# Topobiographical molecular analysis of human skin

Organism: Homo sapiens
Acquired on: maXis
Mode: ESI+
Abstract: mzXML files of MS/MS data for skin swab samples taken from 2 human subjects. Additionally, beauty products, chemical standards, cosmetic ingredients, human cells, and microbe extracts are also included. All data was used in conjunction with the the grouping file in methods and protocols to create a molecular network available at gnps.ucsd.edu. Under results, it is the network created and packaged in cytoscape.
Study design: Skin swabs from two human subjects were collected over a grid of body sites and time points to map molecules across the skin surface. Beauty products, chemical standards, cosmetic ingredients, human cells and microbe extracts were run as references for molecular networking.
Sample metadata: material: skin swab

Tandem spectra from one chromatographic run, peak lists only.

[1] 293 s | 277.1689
data <- data.frame(x = c(105.035, 107.084, 121.101, 127.110, 149.097, 149.134, 161.056, 193.202, 201.171, 235.134, 236.101, 237.150, 258.170, 259.132),
  rel_int = c(52, 52, 91, 65, 52, 91, 59, 52, 52, 57, 52, 100, 57, 52))

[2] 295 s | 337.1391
data <- data.frame(x = c(111.013, 149.128, 203.109, 212.962, 214.104, 217.164, 218.135, 225.216, 317.210, 320.207, 321.208, 322.164, 335.184, 335.222),
  rel_int = c(24, 22, 26, 20, 24, 20, 23, 21, 27, 22, 30, 20, 73, 100))

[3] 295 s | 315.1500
data <- data.frame(x = c(105.033, 106.033, 106.049, 113.094, 121.077, 149.059, 150.061, 154.029, 191.019, 196.100, 223.138, 277.222, 279.227, 288.148),
  rel_int = c(28, 9, 6, 7, 7, 100, 17, 6, 8, 6, 6, 7, 8, 7))

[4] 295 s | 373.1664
data <- data.frame(x = c(119.051, 183.029, 200.147, 210.016, 227.071, 229.049, 229.123, 271.078, 278.221, 300.058, 326.184, 343.077, 355.196, 358.099),
  rel_int = c(40, 81, 35, 38, 47, 38, 39, 43, 38, 60, 44, 38, 40, 100))

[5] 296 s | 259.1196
data <- data.frame(x = c(106.037, 141.084, 150.987, 151.111, 164.076, 166.094, 167.071, 193.199, 196.095, 203.075, 205.168, 208.144, 211.200, 257.171),
  rel_int = c(51, 51, 57, 55, 87, 51, 51, 53, 60, 55, 57, 62, 64, 100))

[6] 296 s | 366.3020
data <- data.frame(x = c(97.104, 102.050, 105.073, 165.152, 166.124, 210.112, 212.129, 251.139, 288.145, 301.044, 348.251, 349.254, 364.212, 364.698),
  rel_int = c(7, 7, 7, 9, 7, 7, 10, 10, 8, 7, 100, 30, 8, 7))

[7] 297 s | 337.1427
data <- data.frame(x = c(123.114, 131.031, 153.075, 154.973, 163.074, 177.041, 211.093, 223.928, 239.200, 284.154, 291.146, 319.112, 321.208, 335.218),
  rel_int = c(30, 22, 24, 19, 27, 19, 19, 19, 20, 19, 19, 23, 23, 100))

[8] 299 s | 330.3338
data <- data.frame(x = c(95.021, 105.034, 105.073, 143.105, 149.059, 212.881, 215.128, 241.194, 243.177, 264.263, 293.197, 294.279, 295.284, 313.293),
  rel_int = c(9, 38, 10, 9, 82, 9, 14, 9, 9, 45, 10, 100, 39, 12))

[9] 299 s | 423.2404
data <- data.frame(x = c(93.072, 121.044, 147.079, 151.116, 153.090, 153.125, 157.121, 217.088, 243.214, 257.193, 279.114, 312.185, 362.158, 421.260),
  rel_int = c(34, 30, 37, 37, 37, 31, 31, 31, 30, 31, 33, 31, 33, 100))

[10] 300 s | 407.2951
data <- data.frame(x = c(105.071, 116.067, 121.039, 143.101, 201.164, 221.161, 267.157, 284.052, 290.194, 292.128, 313.099, 323.178, 389.241, 390.254),
  rel_int = c(14, 13, 86, 16, 15, 14, 15, 16, 13, 14, 14, 17, 100, 14))

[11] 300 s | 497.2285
data <- data.frame(x = c(96.092, 121.102, 137.095, 148.987, 177.110, 195.133, 197.082, 251.069, 261.109, 367.188, 445.296, 447.287, 460.274, 495.271),
  rel_int = c(17, 16, 37, 21, 19, 19, 27, 17, 100, 17, 16, 16, 16, 16))

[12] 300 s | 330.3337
data <- data.frame(x = c(105.033, 110.973, 125.100, 149.059, 150.062, 170.126, 171.101, 179.026, 179.108, 206.166, 245.178, 275.198, 293.214, 294.278),
  rel_int = c(9, 5, 6, 100, 9, 5, 21, 6, 6, 5, 6, 6, 7, 9))

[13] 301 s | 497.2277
data <- data.frame(x = c(211.123, 237.147, 242.096, 256.129, 261.110, 262.114, 279.244, 289.150, 293.169, 332.190, 445.302, 445.334, 463.309, 495.341),
  rel_int = c(13, 9, 9, 10, 100, 17, 10, 10, 11, 9, 11, 14, 10, 11))

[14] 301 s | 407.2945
data <- data.frame(x = c(93.047, 105.033, 113.056, 121.041, 121.110, 122.044, 138.051, 149.094, 171.100, 212.797, 308.141, 389.241, 390.239, 405.233),
  rel_int = c(22, 23, 23, 69, 22, 23, 25, 23, 25, 22, 24, 100, 56, 25))

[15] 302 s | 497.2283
data <- data.frame(x = c(95.079, 113.096, 123.074, 259.100, 261.109, 299.157, 332.158, 445.301, 447.311, 461.290, 463.310, 465.329, 491.735, 495.305),
  rel_int = c(15, 15, 14, 15, 100, 15, 15, 15, 19, 24, 16, 23, 16, 29))

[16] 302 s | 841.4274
data <- data.frame(x = c(103.052, 111.044, 117.071, 129.070, 130.080, 147.079, 167.092, 181.099, 279.175, 393.721, 481.222, 601.281, 700.308, 760.459),
  rel_int = c(49, 53, 73, 55, 53, 71, 100, 87, 91, 55, 87, 69, 73, 62))

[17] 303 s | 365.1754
data <- data.frame(x = c(106.035, 121.096, 124.058, 125.058, 149.060, 191.112, 235.131, 243.095, 273.098, 287.096, 326.349, 327.104, 329.236, 348.251),
  rel_int = c(52, 26, 25, 24, 23, 27, 24, 30, 25, 28, 24, 24, 25, 100))

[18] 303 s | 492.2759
data <- data.frame(x = c(105.032, 106.035, 117.091, 121.066, 149.059, 193.086, 194.087, 265.107, 266.102, 341.099, 342.104, 359.217, 399.165, 475.288),
  rel_int = c(33, 19, 41, 11, 100, 40, 19, 13, 12, 29, 19, 11, 14, 14))

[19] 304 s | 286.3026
data <- data.frame(x = c(105.033, 107.086, 151.116, 153.088, 163.150, 169.125, 238.253, 239.255, 251.198, 251.257, 253.137, 268.107, 268.263, 269.269),
  rel_int = c(5, 5, 5, 6, 4, 5, 19, 8, 4, 5, 5, 4, 100, 14))

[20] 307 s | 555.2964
data <- data.frame(x = c(107.084, 117.071, 119.086, 125.098, 132.092, 227.166, 229.151, 261.108, 321.110, 390.190, 399.140, 474.308, 495.216, 515.200),
  rel_int = c(69, 51, 68, 41, 57, 64, 41, 41, 100, 40, 45, 40, 72, 44))

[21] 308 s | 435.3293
data <- data.frame(x = c(93.045, 105.031, 107.084, 119.089, 121.039, 133.067, 134.069, 155.057, 165.073, 165.091, 235.176, 416.205, 417.273, 433.188),
  rel_int = c(44, 40, 38, 46, 100, 40, 41, 41, 44, 38, 43, 79, 81, 70))

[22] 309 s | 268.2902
data <- data.frame(x = c(109.067, 125.095, 127.072, 135.079, 169.049, 171.050, 186.048, 205.072, 224.105, 227.085, 229.082, 245.091, 251.202, 266.152),
  rel_int = c(38, 56, 57, 56, 100, 49, 41, 41, 38, 66, 40, 72, 43, 43))

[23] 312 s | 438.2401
data <- data.frame(x = c(94.047, 121.041, 135.084, 183.173, 265.107, 275.076, 295.204, 322.010, 371.224, 395.221, 419.278, 423.189, 435.287, 436.293),
  rel_int = c(25, 31, 23, 22, 21, 24, 24, 21, 21, 22, 34, 22, 83, 100))

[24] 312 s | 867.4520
data <- data.frame(x = c(105.070, 117.061, 127.079, 180.091, 193.098, 322.189, 432.246, 437.189, 447.245, 566.055, 624.056, 629.707, 657.733, 861.193),
  rel_int = c(86, 62, 62, 62, 98, 67, 62, 100, 62, 83, 74, 67, 69, 76))

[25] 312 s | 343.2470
data <- data.frame(x = c(99.081, 105.034, 109.101, 123.115, 145.099, 155.106, 163.076, 164.080, 171.102, 185.113, 209.115, 227.126, 325.198, 341.103),
  rel_int = c(5, 37, 6, 5, 5, 13, 100, 10, 7, 5, 5, 6, 11, 6))

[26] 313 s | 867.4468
data <- data.frame(x = c(117.059, 157.104, 169.103, 184.121, 221.134, 279.121, 305.183, 451.260, 463.254, 490.053, 507.256, 623.397, 676.199, 695.418),
  rel_int = c(70, 68, 80, 70, 68, 65, 73, 73, 100, 73, 85, 65, 65, 75))

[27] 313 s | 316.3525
data <- data.frame(x = c(105.033, 106.035, 106.083, 149.059, 150.063, 202.113, 220.993, 234.098, 244.009, 255.122, 261.221, 277.171, 279.234, 283.196),
  rel_int = c(37, 12, 9, 100, 40, 9, 8, 8, 10, 8, 9, 9, 13, 8))

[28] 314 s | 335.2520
data <- data.frame(x = c(105.035, 135.043, 149.061, 150.063, 151.141, 189.897, 190.116, 195.100, 197.166, 221.119, 261.047, 279.234, 332.309, 333.202),
  rel_int = c(30, 33, 48, 100, 29, 30, 26, 26, 34, 28, 29, 27, 27, 38))

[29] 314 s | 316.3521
data <- data.frame(x = c(105.033, 105.972, 106.086, 121.102, 149.060, 150.063, 163.077, 167.151, 173.077, 263.234, 269.182, 281.212, 282.191, 309.679),
  rel_int = c(71, 9, 13, 20, 100, 28, 17, 9, 9, 9, 9, 11, 9, 9))

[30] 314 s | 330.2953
data <- data.frame(x = c(105.033, 107.051, 135.117, 147.115, 149.060, 150.057, 153.093, 195.140, 259.205, 277.216, 278.219, 293.216, 295.227, 313.170),
  rel_int = c(23, 9, 11, 11, 100, 11, 11, 9, 12, 30, 16, 10, 15, 9))

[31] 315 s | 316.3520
data <- data.frame(x = c(105.033, 106.050, 107.047, 149.059, 150.062, 151.065, 163.075, 164.077, 177.092, 237.175, 263.195, 280.235, 281.211, 282.215),
  rel_int = c(56, 10, 9, 100, 12, 9, 95, 12, 11, 11, 10, 14, 70, 11))

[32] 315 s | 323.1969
data <- data.frame(x = c(118.046, 127.072, 151.075, 161.056, 162.075, 172.079, 176.087, 207.140, 259.169, 261.182, 269.116, 308.291, 321.108, 321.203),
  rel_int = c(4, 5, 6, 4, 3, 3, 5, 4, 8, 5, 4, 5, 100, 34))

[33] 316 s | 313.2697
data <- data.frame(x = c(95.889, 105.033, 149.060, 150.063, 156.024, 163.076, 179.105, 181.120, 195.055, 247.206, 277.216, 295.129, 295.227, 296.236),
  rel_int = c(9, 29, 100, 9, 9, 15, 9, 9, 9, 9, 21, 10, 76, 12))

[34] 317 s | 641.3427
data <- data.frame(x = c(119.083, 129.073, 143.084, 145.103, 149.058, 157.101, 171.115, 199.149, 225.168, 337.101, 437.268, 461.211, 581.252, 639.341),
  rel_int = c(46, 89, 60, 100, 57, 56, 46, 86, 55, 48, 51, 48, 56, 52))

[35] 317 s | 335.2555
data <- data.frame(x = c(81.992, 105.037, 106.033, 107.039, 149.061, 150.062, 163.116, 180.083, 211.069, 260.142, 277.085, 290.164, 317.211, 333.202),
  rel_int = c(33, 32, 49, 31, 83, 74, 28, 28, 28, 33, 41, 30, 33, 100))

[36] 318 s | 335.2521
data <- data.frame(x = c(106.036, 106.074, 109.069, 147.016, 150.063, 174.133, 193.097, 259.132, 266.157, 274.229, 287.956, 301.176, 314.170, 333.203),
  rel_int = c(41, 24, 26, 29, 42, 24, 24, 26, 31, 31, 26, 26, 25, 100))

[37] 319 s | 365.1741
data <- data.frame(x = c(122.103, 129.068, 166.017, 181.126, 195.989, 235.112, 242.149, 243.095, 268.123, 269.156, 323.078, 346.278, 362.238, 363.211),
  rel_int = c(42, 42, 45, 45, 49, 49, 47, 47, 42, 51, 42, 44, 45, 100))

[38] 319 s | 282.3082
data <- data.frame(x = c(99.040, 163.079, 200.119, 211.985, 215.196, 239.062, 242.137, 243.239, 245.225, 247.181, 252.273, 264.162, 264.268, 273.121),
  rel_int = c(43, 43, 46, 43, 48, 48, 48, 43, 43, 44, 100, 48, 82, 52))

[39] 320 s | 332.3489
data <- data.frame(x = c(95.085, 105.035, 106.038, 133.083, 143.068, 149.059, 150.065, 155.109, 211.056, 278.221, 279.227, 295.225, 296.232, 314.304),
  rel_int = c(4, 25, 4, 4, 4, 100, 10, 6, 4, 4, 4, 8, 4, 4))

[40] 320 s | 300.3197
data <- data.frame(x = c(95.086, 109.102, 123.120, 211.205, 252.269, 264.269, 265.263, 282.279, 283.283, 284.287),
  rel_int = c(4, 3, 3, 3, 14, 8, 4, 100, 20, 4))

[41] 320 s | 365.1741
data <- data.frame(x = c(160.971, 177.089, 179.063, 188.074, 206.987, 213.171, 237.123, 255.211, 261.191, 301.082, 327.313, 352.164, 362.234, 363.257),
  rel_int = c(69, 69, 78, 75, 88, 69, 75, 72, 69, 72, 69, 84, 97, 100))

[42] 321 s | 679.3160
data <- data.frame(x = c(189.130, 334.147, 337.106, 338.110, 339.113, 365.134, 365.189, 366.138, 366.219, 367.142, 414.722, 523.720, 534.900, 661.402),
  rel_int = c(4, 3, 52, 17, 3, 100, 14, 28, 5, 6, 3, 3, 4, 3))

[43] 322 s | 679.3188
data <- data.frame(x = c(105.034, 243.095, 324.135, 333.239, 334.090, 337.104, 337.150, 338.110, 339.109, 362.326, 365.136, 366.142, 513.242, 519.760),
  rel_int = c(17, 9, 9, 9, 12, 59, 10, 20, 12, 16, 100, 18, 11, 9))

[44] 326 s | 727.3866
data <- data.frame(x = c(107.084, 117.069, 133.099, 145.063, 145.102, 225.163, 226.162, 242.078, 285.193, 411.230, 416.064, 434.084, 487.236, 725.299),
  rel_int = c(57, 86, 63, 51, 66, 100, 51, 48, 57, 80, 69, 49, 66, 58))

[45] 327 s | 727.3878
data <- data.frame(x = c(93.072, 105.066, 107.084, 117.071, 131.087, 133.101, 141.071, 155.086, 225.161, 226.167, 237.092, 337.104, 412.236, 487.236),
  rel_int = c(37, 42, 46, 41, 47, 45, 45, 53, 100, 71, 46, 39, 47, 47))

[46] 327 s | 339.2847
data <- data.frame(x = c(337.105),
  rel_int = c(100))

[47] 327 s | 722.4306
data <- data.frame(x = c(119.086, 128.065, 155.087, 159.119, 183.118, 225.162, 285.186, 345.205, 346.211, 405.222, 585.289, 645.310, 646.315, 647.322),
  rel_int = c(17, 14, 25, 20, 19, 32, 42, 47, 18, 19, 21, 100, 42, 18))

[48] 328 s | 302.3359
data <- data.frame(x = c(95.085, 105.069, 109.097, 121.073, 121.103, 183.102, 254.286, 256.196, 258.115, 266.287, 279.141, 284.294, 285.298, 286.298),
  rel_int = c(4, 4, 7, 5, 4, 12, 11, 4, 4, 19, 5, 100, 36, 8))

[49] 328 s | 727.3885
data <- data.frame(x = c(91.054, 95.046, 131.087, 145.101, 155.088, 157.101, 183.115, 213.125, 225.164, 226.167, 346.196, 387.253, 434.072, 487.225),
  rel_int = c(49, 64, 45, 77, 49, 57, 45, 45, 100, 44, 58, 47, 49, 45))

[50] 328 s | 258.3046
data <- data.frame(x = c(105.033, 106.040, 135.086, 139.077, 145.051, 153.134, 163.076, 189.108, 203.180, 211.135, 218.111, 230.245, 237.098, 240.263),
  rel_int = c(75, 35, 51, 30, 29, 43, 100, 30, 32, 32, 36, 32, 32, 32))

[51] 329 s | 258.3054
data <- data.frame(x = c(101.021, 105.037, 137.053, 155.107, 163.075, 163.147, 192.202, 197.185, 205.006, 238.887, 240.226, 240.264, 243.227, 256.261),
  rel_int = c(24, 32, 22, 20, 100, 20, 20, 21, 23, 20, 38, 26, 24, 23))

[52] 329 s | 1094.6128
data <- data.frame(x = c(141.069, 167.082, 183.117, 213.122, 219.114, 231.116, 233.128, 259.147, 417.242, 418.241, 859.356, 919.383, 957.420, 1017.443),
  rel_int = c(81, 87, 73, 73, 100, 73, 75, 67, 67, 85, 98, 79, 71, 98))

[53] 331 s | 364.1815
data <- data.frame(x = c(105.065, 109.067, 163.074, 169.082, 174.114, 177.092, 181.115, 211.066, 243.100, 288.111, 289.216, 305.110, 316.132, 341.129),
  rel_int = c(52, 68, 59, 52, 50, 55, 48, 52, 82, 52, 57, 84, 48, 100))

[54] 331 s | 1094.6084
data <- data.frame(x = c(119.082, 131.084, 143.085, 205.102, 207.116, 289.160, 299.176, 417.238, 418.246, 739.323, 799.359, 859.366, 897.405, 1017.462),
  rel_int = c(54, 54, 50, 50, 100, 47, 64, 59, 48, 55, 65, 59, 48, 49))

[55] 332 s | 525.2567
data <- data.frame(x = c(116.080, 133.086, 141.111, 147.120, 151.111, 193.080, 195.094, 220.987, 254.157, 295.238, 481.459, 489.370, 491.299, 523.315),
  rel_int = c(53, 57, 49, 53, 51, 49, 53, 62, 60, 100, 57, 68, 60, 74))

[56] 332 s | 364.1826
data <- data.frame(x = c(105.035, 109.102, 177.090, 248.919, 297.220, 305.106, 306.938, 309.241, 328.259, 339.309, 341.131, 347.184, 348.260, 362.299),
  rel_int = c(35, 40, 58, 42, 35, 49, 48, 35, 38, 42, 100, 65, 63, 38))

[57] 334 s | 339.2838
data <- data.frame(x = c(183.138, 269.111, 299.165, 337.104, 337.235),
  rel_int = c(4, 3, 4, 100, 14))

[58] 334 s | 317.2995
data <- data.frame(x = c(105.033, 121.102, 125.094, 142.133, 149.060, 150.062, 151.112, 155.145, 179.143, 245.223, 253.253, 263.235, 279.231, 281.247),
  rel_int = c(41, 11, 12, 11, 100, 24, 12, 15, 19, 12, 15, 11, 13, 15))

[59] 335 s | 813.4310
data <- data.frame(x = c(105.073, 120.095, 129.068, 155.082, 251.180, 252.183, 312.203, 371.136, 393.204, 394.196, 761.336, 811.264, 811.333, 811.373),
  rel_int = c(55, 42, 100, 65, 97, 48, 59, 55, 51, 46, 52, 43, 68, 81))

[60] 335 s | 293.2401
data <- data.frame(x = c(123.119, 129.070, 149.096, 149.140, 163.111, 179.142, 223.133, 224.110, 235.076, 239.188, 247.201, 275.201, 277.210, 291.189),
  rel_int = c(32, 50, 49, 30, 81, 41, 89, 32, 36, 33, 50, 100, 49, 49))

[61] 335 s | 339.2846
data <- data.frame(x = c(105.037, 147.963, 163.078, 195.141, 197.048, 293.196, 319.667, 321.205, 333.170, 337.105, 337.231),
  rel_int = c(4, 3, 4, 3, 3, 3, 3, 3, 3, 100, 4))

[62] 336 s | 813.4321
data <- data.frame(x = c(117.068, 129.072, 131.086, 142.070, 143.087, 145.103, 155.088, 222.137, 251.178, 314.307, 432.253, 453.230, 733.351, 811.540),
  rel_int = c(83, 62, 68, 65, 95, 70, 68, 62, 100, 79, 65, 78, 83, 63))

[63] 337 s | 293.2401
data <- data.frame(x = c(151.112, 152.115, 177.126, 179.102, 209.120, 247.205, 249.117, 253.226, 257.193, 263.094, 271.166, 275.204, 277.218, 291.192),
  rel_int = c(100, 55, 23, 14, 27, 18, 16, 13, 23, 12, 14, 23, 14, 19))

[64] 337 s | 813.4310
data <- data.frame(x = c(95.083, 105.070, 141.069, 143.088, 147.112, 182.105, 183.119, 195.117, 209.131, 223.146, 251.178, 252.182, 453.225, 811.356),
  rel_int = c(62, 75, 59, 58, 64, 81, 61, 59, 58, 59, 95, 100, 80, 69))

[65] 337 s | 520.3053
data <- data.frame(x = c(105.034, 117.093, 149.022, 163.075, 164.078, 207.062, 221.115, 261.114, 265.104, 323.145, 503.241, 505.348, 518.335, 520.299),
  rel_int = c(34, 54, 16, 100, 27, 15, 17, 12, 17, 12, 13, 15, 12, 10))

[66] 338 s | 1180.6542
data <- data.frame(x = c(97.065, 131.086, 223.144, 239.137, 355.200, 383.243, 443.267, 705.325, 765.349, 825.362, 885.388, 945.412, 1005.430, 1065.442),
  rel_int = c(74, 63, 66, 82, 66, 97, 65, 90, 100, 60, 90, 87, 87, 87))

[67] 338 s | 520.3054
data <- data.frame(x = c(105.033, 117.090, 163.077, 164.080, 207.064, 221.118, 239.123, 265.107, 315.221, 323.147, 333.174, 370.171, 503.217, 517.311),
  rel_int = c(36, 48, 100, 12, 10, 19, 12, 17, 9, 12, 14, 9, 11, 10))

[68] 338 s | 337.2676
data <- data.frame(x = c(95.083, 123.087, 135.117, 149.063, 149.102, 163.107, 163.793, 186.020, 197.160, 223.070, 299.153, 320.186, 335.214, 335.249),
  rel_int = c(50, 48, 48, 42, 46, 42, 52, 46, 56, 64, 44, 46, 100, 44))

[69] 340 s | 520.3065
data <- data.frame(x = c(105.033, 117.090, 163.076, 164.082, 207.063, 221.120, 222.125, 265.099, 323.145, 342.165, 417.261, 498.482, 507.501, 517.314),
  rel_int = c(47, 42, 100, 15, 15, 16, 15, 14, 13, 12, 12, 17, 17, 13))

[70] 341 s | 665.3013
data <- data.frame(x = c(121.064, 199.127, 207.142, 233.095, 321.122, 333.140, 337.105, 351.120, 352.120, 392.180, 434.332, 546.226, 662.382, 663.402),
  rel_int = c(11, 14, 11, 10, 11, 11, 75, 100, 31, 10, 13, 11, 11, 16))

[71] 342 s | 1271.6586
data <- data.frame(x = c(591.313, 731.336, 769.377, 851.381, 911.406, 971.424, 1031.432, 1032.447, 1091.458, 1092.477, 1151.479, 1152.496, 1211.512, 1212.470),
  rel_int = c(41, 48, 41, 49, 56, 60, 73, 56, 77, 56, 68, 46, 100, 45))

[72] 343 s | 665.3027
data <- data.frame(x = c(117.066, 139.009, 163.074, 197.053, 237.157, 337.104, 338.104, 351.119, 352.123, 352.227, 353.125, 401.826, 663.413, 665.301),
  rel_int = c(5, 6, 9, 5, 6, 85, 25, 100, 34, 5, 7, 7, 7, 5))

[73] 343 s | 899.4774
data <- data.frame(x = c(117.070, 119.084, 129.069, 131.085, 155.089, 223.153, 337.212, 480.243, 539.264, 599.278, 660.292, 895.421, 896.438, 897.808),
  rel_int = c(100, 51, 58, 58, 68, 56, 79, 78, 67, 69, 53, 57, 57, 74))

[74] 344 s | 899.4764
data <- data.frame(x = c(129.071, 143.083, 145.099, 167.086, 208.129, 211.147, 235.150, 236.135, 277.195, 479.243, 719.311, 818.383, 896.428, 897.354),
  rel_int = c(59, 48, 100, 43, 55, 50, 45, 48, 70, 76, 74, 49, 59, 48))

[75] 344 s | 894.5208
data <- data.frame(x = c(117.068, 129.072, 143.083, 147.117, 167.084, 219.119, 277.196, 337.217, 397.234, 419.221, 517.274, 539.260, 817.382, 818.388),
  rel_int = c(39, 52, 45, 61, 41, 41, 60, 50, 39, 39, 72, 39, 100, 66))

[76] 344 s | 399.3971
data <- data.frame(x = c(296.295, 297.298, 298.297),
  rel_int = c(100, 23, 4))

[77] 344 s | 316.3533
data <- data.frame(x = c(95.087, 105.033, 139.112, 149.059, 150.062, 150.099, 151.074, 173.061, 238.226, 261.213, 271.232, 298.310, 299.305, 314.106),
  rel_int = c(5, 34, 5, 100, 13, 4, 5, 4, 4, 4, 5, 14, 6, 5))

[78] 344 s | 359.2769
data <- data.frame(x = c(97.103, 99.042, 105.033, 107.087, 135.080, 159.107, 163.075, 164.077, 199.133, 217.145, 241.117, 298.123, 301.176, 357.350),
  rel_int = c(4, 4, 31, 5, 4, 5, 100, 13, 12, 15, 5, 5, 5, 7))

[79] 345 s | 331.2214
data <- data.frame(x = c(80.874, 105.033, 149.060, 150.063, 173.163, 177.147, 293.230, 295.188, 323.185, 329.221),
  rel_int = c(3, 27, 100, 9, 3, 3, 3, 5, 4, 3))

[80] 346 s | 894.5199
data <- data.frame(x = c(133.104, 157.101, 193.103, 278.196, 397.237, 419.220, 457.248, 458.270, 517.277, 518.285, 757.338, 817.382, 822.349, 856.794),
  rel_int = c(28, 35, 28, 30, 37, 29, 33, 28, 38, 39, 26, 100, 28, 37))

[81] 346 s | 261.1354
data <- data.frame(x = c(113.096, 125.099, 131.089, 139.070, 151.997, 198.138, 227.160, 240.139, 243.196),
  rel_int = c(70, 100, 81, 78, 78, 70, 78, 78, 70))

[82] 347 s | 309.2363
data <- data.frame(x = c(107.082, 135.079, 153.091, 163.076, 165.091, 171.100, 179.110, 245.187, 263.201, 273.191, 291.195, 292.199, 293.209, 307.095),
  rel_int = c(8, 7, 29, 13, 34, 11, 8, 16, 25, 14, 100, 17, 7, 13))

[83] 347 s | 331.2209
data <- data.frame(x = c(105.032, 107.039, 121.014, 149.059, 150.064, 151.073, 191.036, 218.114, 234.083, 271.209, 281.071, 289.156, 291.208, 293.208),
  rel_int = c(49, 4, 4, 100, 15, 5, 4, 4, 5, 4, 4, 7, 4, 5))

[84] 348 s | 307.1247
data <- data.frame(x = c(107.084, 109.027, 151.109, 156.925, 161.094, 163.074, 164.076, 165.088, 179.112, 193.118, 219.132, 273.191, 291.193, 292.203),
  rel_int = c(15, 16, 18, 16, 18, 63, 22, 36, 21, 17, 24, 20, 100, 26))

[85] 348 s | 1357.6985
data <- data.frame(x = c(145.097, 937.407, 1057.425, 1057.478, 1117.459, 1118.481, 1177.499, 1177.512, 1237.525, 1238.534, 1239.544, 1297.541, 1298.551, 1354.630),
  rel_int = c(42, 40, 44, 35, 56, 40, 93, 71, 50, 60, 35, 100, 75, 54))

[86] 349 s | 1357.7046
data <- data.frame(x = c(139.072, 675.361, 997.439, 1057.461, 1117.475, 1177.508, 1178.513, 1237.531, 1238.530, 1239.515, 1297.541, 1298.548, 1299.563, 1353.615),
  rel_int = c(28, 23, 27, 23, 34, 29, 25, 63, 29, 41, 68, 100, 25, 23))

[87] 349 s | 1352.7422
data <- data.frame(x = c(145.104, 195.113, 201.125, 299.182, 377.213, 415.230, 495.285, 496.306, 1177.503, 1178.540, 1237.543, 1238.534, 1297.525, 1298.543),
  rel_int = c(62, 51, 49, 57, 59, 48, 75, 59, 60, 65, 89, 62, 86, 100))

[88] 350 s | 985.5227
data <- data.frame(x = c(105.070, 128.065, 143.086, 147.117, 195.115, 221.119, 303.211, 304.215, 445.236, 565.276, 745.339, 905.431, 981.464, 983.466),
  rel_int = c(59, 78, 64, 66, 56, 69, 67, 56, 59, 78, 73, 61, 100, 95))

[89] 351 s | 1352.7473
data <- data.frame(x = c(259.137, 269.127, 385.214, 615.333, 634.346, 676.354, 1057.461, 1117.469, 1177.498, 1178.510, 1237.516, 1238.536, 1297.550, 1298.527),
  rel_int = c(58, 53, 42, 67, 42, 41, 43, 55, 53, 70, 51, 47, 100, 39))

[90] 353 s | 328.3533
data <- data.frame(x = c(105.031, 121.101, 149.059, 253.008, 280.301, 281.303, 292.300, 293.208, 295.236, 310.311, 311.312, 312.322, 316.161, 317.180),
  rel_int = c(7, 5, 14, 6, 14, 8, 7, 12, 7, 100, 24, 13, 6, 7))

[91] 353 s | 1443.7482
data <- data.frame(x = c(221.129, 261.124, 462.279, 702.377, 1025.452, 1263.524, 1324.566, 1325.564, 1383.599, 1384.592, 1385.566, 1438.651, 1439.655, 1440.680),
  rel_int = c(52, 48, 57, 78, 50, 71, 74, 69, 100, 98, 74, 55, 93, 59))
